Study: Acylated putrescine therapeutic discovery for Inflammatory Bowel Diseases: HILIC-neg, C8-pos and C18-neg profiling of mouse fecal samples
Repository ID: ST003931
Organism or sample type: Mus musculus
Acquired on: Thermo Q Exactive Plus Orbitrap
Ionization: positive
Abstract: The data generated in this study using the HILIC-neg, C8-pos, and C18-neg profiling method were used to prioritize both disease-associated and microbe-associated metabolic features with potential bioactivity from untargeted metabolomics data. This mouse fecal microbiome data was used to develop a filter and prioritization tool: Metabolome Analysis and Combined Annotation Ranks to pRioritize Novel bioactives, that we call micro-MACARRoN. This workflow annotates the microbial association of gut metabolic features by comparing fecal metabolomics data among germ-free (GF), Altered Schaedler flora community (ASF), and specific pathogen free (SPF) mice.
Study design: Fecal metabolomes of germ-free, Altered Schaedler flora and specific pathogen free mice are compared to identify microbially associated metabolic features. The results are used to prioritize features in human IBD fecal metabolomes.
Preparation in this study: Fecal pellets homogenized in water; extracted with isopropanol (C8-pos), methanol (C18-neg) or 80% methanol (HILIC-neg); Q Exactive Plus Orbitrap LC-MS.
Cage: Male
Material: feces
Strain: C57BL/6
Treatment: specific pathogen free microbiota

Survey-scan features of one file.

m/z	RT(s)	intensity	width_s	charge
677.173	467	3.5e6	10	1
677.508	468	4.0e6	9	-
677.842	468	2.4e6	9	-
755.222	469	2.4e6	9	3
662.498	470	6.0e6	10	3
465.392	470	3.6e6	3	1
460.436	470	2.6e6	4	1
740.881	470	3.4e6	9	3
740.566	471	2.4e6	3	1
594.507	472	2.8e6	3	1
725.871	473	3.3e6	8	1
650.476	473	5.8e6	4	1
572.525	473	5.2e6	4	1
576.499	473	3.4e6	14	-
716.522	473	3.4e6	5	1
726.540	473	2.5e6	9	1
449.360	474	5.2e6	4	1
726.206	474	3.9e6	8	-
711.865	474	2.6e6	8	-
444.405	474	4.1e7	4	1
697.189	475	2.8e6	9	-
789.579	475	2.7e6	7	1
430.380	475	4.3e7	4	-
431.386	475	2.2e7	4	1
397.383	475	1.2e7	3	1
711.196	475	4.1e6	7	3
717.571	475	2.5e6	3	-
453.370	475	4.7e6	3	1
580.530	475	4.0e6	3	1
445.368	475	3.4e6	6	-
596.693	475	2.3e6	8	-
429.373	476	2.2e7	4	-
716.567	476	5.3e6	3	-
738.549	476	3.3e6	4	1
696.521	476	4.3e6	8	3
774.904	476	3.4e6	8	3
789.245	476	2.2e6	7	1
470.421	476	1.1e7	3	1
423.360	477	8.6e6	3	1
401.378	477	7.4e6	3	1
383.367	477	3.5e6	3	1
418.405	477	2.9e6	3	1
774.569	477	2.5e6	7	-
681.845	478	5.9e6	9	1
682.514	478	4.3e6	9	1
759.894	478	2.7e6	8	3
682.180	478	6.8e6	10	-
560.504	479	2.3e6	4	1
745.219	481	2.9e6	9	3
780.553	481	3.9e6	4	1
730.543	481	3.4e6	9	-
685.624	482	4.1e6	4	-
730.878	482	3.9e6	9	3
360.324	482	2.6e6	10	1
600.197	483	2.2e6	7	2
716.202	484	3.9e6	10	3
578.512	484	2.6e6	7	1
556.530	485	4.0e6	8	1
427.394	485	3.8e6	5	1
715.868	485	3.2e6	10	-
444.420	486	3.6e6	5	1
664.491	486	1.2e7	5	1
409.383	486	3.7e6	5	1
779.241	486	2.6e6	8	3
701.192	486	6.4e6	9	3
963.602	487	2.3e6	3	1
554.515	488	1.5e7	4	1
576.496	488	1.1e7	5	1
536.504	488	7.1e6	4	1
639.517	488	3.1e6	6	1
764.566	488	2.9e6	7	3
634.562	488	2.5e6	5	1
412.415	488	2.3e6	4	1
596.598	490	1.6e7	3	1
749.890	490	3.4e6	8	3
735.215	490	3.2e6	10	-
256.263	491	2.8e6	472	1
226.180	491	2.3e6	419	-
458.420	491	1.1e7	4	1
735.550	491	3.7e6	9	3
756.553	492	2.9e6	5	1
415.393	493	1.9e7	4	1
437.375	493	1.7e7	4	1
397.383	493	8.1e6	4	1
432.420	493	7.1e6	4	1
570.546	493	5.5e6	4	1
562.520	493	4.8e6	4	1
592.528	493	3.4e6	3	1
721.208	493	4.7e6	8	1
720.874	494	6.3e6	9	-
703.575	494	1.4e7	4	1
720.540	495	5.3e6	9	-
784.247	495	2.7e6	10	-
630.509	496	2.3e6	3	1
783.913	496	2.2e6	8	-
550.629	496	7.4e6	4	1
582.546	496	2.5e6	4	1
769.238	497	2.2e6	9	3
755.231	498	2.2e6	9	-
581.436	499	3.0e6	8	1
360.324	499	2.5e6	35	1
754.562	499	2.7e6	9	3
556.530	500	2.3e6	4	1
618.211	500	2.3e6	8	-
782.569	500	4.3e7	4	1
804.551	500	3.0e6	4	1
739.887	500	4.2e6	9	3
732.554	501	2.4e6	5	1
559.675	502	2.4e6	9	-
560.501	502	7.8e6	4	1
607.205	502	2.2e6	9	2
538.520	502	7.9e6	4	1
520.509	502	3.1e6	4	1
653.533	503	5.0e6	5	1
740.553	503	4.6e6	7	1
678.507	503	7.8e6	4	1
562.520	504	3.1e6	4	1
801.549	504	2.6e6	3	1
705.591	505	3.5e6	4	-
774.578	505	2.1e6	8	-
475.406	506	2.5e6	4	-
632.722	506	2.2e6	7	1
490.426	507	1.5e8	4	1
473.399	507	3.9e7	4	1
504.441	507	1.7e7	4	1
495.381	507	6.1e6	4	1
531.452	507	5.2e6	4	1
472.436	508	7.4e6	4	1
759.903	508	2.9e6	9	1
774.244	508	2.7e6	9	-
759.234	508	3.8e6	8	1
574.185	508	2.5e6	8	-
573.934	508	2.4e6	8	2
691.548	510	5.6e6	4	1
610.709	510	2.2e6	8	1
780.551	510	3.8e6	3	1
758.570	511	4.8e7	4	1
540.535	511	4.5e6	3	1
562.518	511	3.2e6	4	1
716.523	511	2.5e6	4	1
782.569	512	5.6e6	4	1
564.536	513	3.2e6	4	1
646.541	514	2.5e6	4	1
632.525	514	1.8e7	4	1
637.480	514	1.8e7	4	1
586.517	514	2.9e6	5	1
624.629	515	1.0e7	3	1
679.548	515	4.4e6	5	1
778.582	515	3.0e6	8	3
709.523	515	2.6e6	5	1
561.488	519	4.2e6	3	1
806.567	519	3.0e6	4	1
784.586	520	4.7e7	4	1
578.515	520	3.6e6	4	1
734.570	520	3.6e6	4	1
383.367	523	3.2e6	5	1
613.481	525	5.0e6	4	1
608.525	525	4.1e6	4	-
583.451	526	3.5e6	4	1
693.564	528	3.2e7	4	1
688.609	528	7.0e6	5	1
723.538	528	2.8e6	6	1
313.274	528	3.8e6	6	-
782.567	529	2.6e6	3	1
766.574	529	2.3e6	3	1
760.585	529	3.9e7	4	1
634.541	532	1.4e8	4	1
639.496	532	5.4e7	5	1
648.556	532	1.3e7	5	1
617.514	532	4.4e6	4	1
655.470	532	3.8e6	6	1
337.273	532	3.1e6	4	1
768.578	532	2.3e6	3	1
579.441	534	6.6e6	5	1
610.185	536	4.8e6	3	1
397.383	536	4.1e6	5	1
719.580	537	5.9e6	4	-
786.601	537	1.9e7	4	1
540.536	537	5.3e6	4	1
523.509	537	2.3e6	4	1
720.583	538	2.8e6	5	1
563.504	538	2.3e6	5	1
610.541	542	5.5e7	3	1
615.496	542	3.9e7	5	1
624.556	542	7.0e6	4	1
631.470	542	3.0e6	5	1
575.503	542	2.3e6	4	1
490.462	543	6.0e6	4	1
615.439	546	3.4e6	4	1
593.457	546	1.2e7	4	1
548.504	547	1.3e7	4	1
562.519	547	2.2e6	3	1
840.653	547	2.2e6	3	1
763.569	548	4.1e6	5	1
818.671	548	3.8e6	3	1
636.556	549	8.3e7	4	1
650.571	549	7.5e6	4	1
758.614	549	3.9e6	4	1
601.518	549	2.3e6	4	1
641.511	550	4.1e7	5	1
551.503	550	3.0e6	4	1
657.485	550	2.8e6	5	-
663.453	550	5.6e7	3	1
680.480	550	2.9e7	3	1
685.435	550	3.6e6	5	1
694.495	551	9.1e6	4	1
721.506	551	4.1e6	3	1
586.541	551	4.6e6	5	1
844.687	551	2.6e6	3	1
591.496	552	3.2e6	6	1
721.595	554	4.3e6	5	1
788.617	555	3.2e6	4	1
678.601	559	2.2e6	4	1
656.619	559	3.9e6	4	1
617.512	560	1.4e7	4	1
313.274	560	3.0e6	6	1
612.557	560	2.9e7	3	1
626.572	560	3.8e6	4	1
577.518	560	2.2e6	4	-
832.687	561	2.6e6	3	1
580.546	561	3.2e6	3	1
682.635	562	3.9e6	4	1
704.616	563	2.6e6	4	1
568.567	563	2.8e6	4	1
492.478	563	2.5e6	4	1
638.572	567	2.4e7	4	1
643.527	567	2.0e7	5	1
652.588	567	3.4e6	4	1
640.624	569	2.7e6	4	1
684.203	571	6.2e6	3	1
670.635	571	2.2e6	3	1
868.685	573	3.7e6	4	1
846.704	573	3.4e6	4	1
579.535	575	3.8e6	4	1
682.635	575	2.1e6	4	1
619.528	577	7.6e6	5	1
614.572	577	5.8e6	5	1
313.274	578	2.4e6	5	1
506.494	579	4.4e6	4	1
601.517	579	3.6e6	4	1
684.651	583	7.2e6	3	1
706.633	583	5.3e6	4	1
645.543	585	3.4e6	4	1
640.588	585	3.0e6	4	1
626.591	587	3.2e6	4	1
753.582	590	2.6e6	3	1
570.525	592	3.4e6	4	1
622.614	593	2.7e6	4	1
668.656	594	7.6e6	3	1
690.637	594	4.9e6	4	1
465.467	595	2.5e6	4	1
508.509	596	2.4e7	3	1
513.465	596	7.9e6	4	1
522.525	596	3.4e6	4	1
491.483	596	4.4e6	4	1
647.459	597	1.5e7	4	1
647.559	601	3.2e6	5	1
642.604	601	2.9e6	5	1
758.222	605	3.7e6	4	1
522.525	609	3.9e6	4	1
567.456	612	3.0e6	3	1
837.658	612	2.6e6	4	1
510.525	614	3.6e6	3	1
548.540	615	7.8e6	5	1
553.496	615	2.5e6	4	1
650.645	617	9.7e6	4	1
652.660	617	3.2e6	6	1
672.626	617	3.1e6	4	1
696.686	617	2.2e6	4	1
744.593	619	4.0e6	3	1
648.608	619	3.4e6	4	1
562.535	627	1.9e7	3	1
545.508	627	5.1e6	5	1
814.671	628	1.1e7	3	1
819.626	628	7.5e6	4	1
550.556	634	3.2e6	5	1
802.726	635	2.7e6	4	1
780.744	636	2.4e6	4	1
576.571	636	2.3e6	6	1
702.673	637	2.4e6	4	1
680.691	638	4.8e6	4	1
1036.779	640	3.0e6	5	1
678.676	640	2.3e6	4	1
816.742	644	4.7e6	4	1
794.760	644	4.1e6	4	1
812.656	645	7.0e6	3	1
817.611	645	5.5e6	4	1
768.666	658	2.4e6	3	1
812.655	661	8.7e7	4	1
817.610	661	2.7e7	5	1
795.629	661	1.7e7	4	1
826.670	661	1.0e7	5	1
833.583	661	2.3e6	5	1
892.739	662	2.6e6	4	1
360.324	672	2.7e6	25	1
894.755	675	2.4e7	3	1
899.710	675	1.1e7	4	1
908.770	675	2.3e6	3	1
706.650	682	2.9e6	3	1
870.755	684	1.4e7	4	1
875.710	684	7.1e6	4	1
766.650	685	6.9e6	4	1
771.605	685	3.7e6	3	1
917.699	688	2.8e6	6	1
896.770	688	1.0e8	3	1
901.725	688	2.4e7	5	1
910.785	688	7.4e6	4	1
682.650	692	6.2e6	4	1
687.605	693	3.2e6	3	1
872.770	696	8.0e7	4	1
877.725	696	2.0e7	5	1
886.785	696	5.6e6	4	1
893.699	696	2.3e6	5	1
880.717	697	1.1e7	4	1
708.665	697	3.7e6	5	-
885.672	698	2.5e6	4	-
903.741	701	1.9e7	5	1
919.715	701	2.5e6	5	1
898.786	702	7.3e7	4	1
912.801	702	5.8e6	4	1
848.771	705	1.5e7	4	1
853.726	705	5.3e6	4	1
671.574	708	3.8e6	3	1
666.619	708	6.9e6	4	1
369.352	708	4.2e6	4	1
874.786	710	4.2e7	4	1
879.741	710	1.3e7	4	1
888.801	710	3.7e6	4	1
692.634	713	1.3e7	4	1
697.589	713	6.7e6	4	1
395.367	713	4.7e6	4	1
900.801	716	4.0e7	4	1
905.756	716	1.2e7	4	1
914.816	716	3.1e6	4	1
706.649	716	7.9e6	5	1
409.383	716	7.3e6	4	1
711.605	716	3.6e6	4	1
680.634	719	1.4e7	4	1
383.367	719	8.0e6	4	1
685.589	719	6.5e6	5	1
850.786	719	4.1e6	4	1
926.817	720	2.3e6	4	1
876.802	724	1.4e7	4	1
881.757	724	5.4e6	4	1
668.634	725	2.6e6	4	1
369.351	725	3.4e6	4	1
725.620	728	2.9e6	3	1
720.665	728	4.8e6	4	1
423.398	728	4.4e6	4	1
694.650	730	2.9e7	5	1
397.383	730	1.8e7	5	1
902.817	730	1.3e7	4	1
699.605	730	1.2e7	5	1
708.665	730	4.1e6	7	1
907.772	730	3.8e6	5	1
682.650	731	3.7e6	5	1
383.367	736	3.2e6	4	1
696.665	743	8.8e6	4	1
701.621	743	6.7e6	5	1
904.833	745	2.3e6	5	1
423.399	747	2.9e6	9	1
397.383	749	7.7e6	5	1
360.324	798	3.0e6	121	-
288.290	801	3.8e6	318	-
236.071	809	1.1e7	121	-
242.211	812	5.9e6	200	-
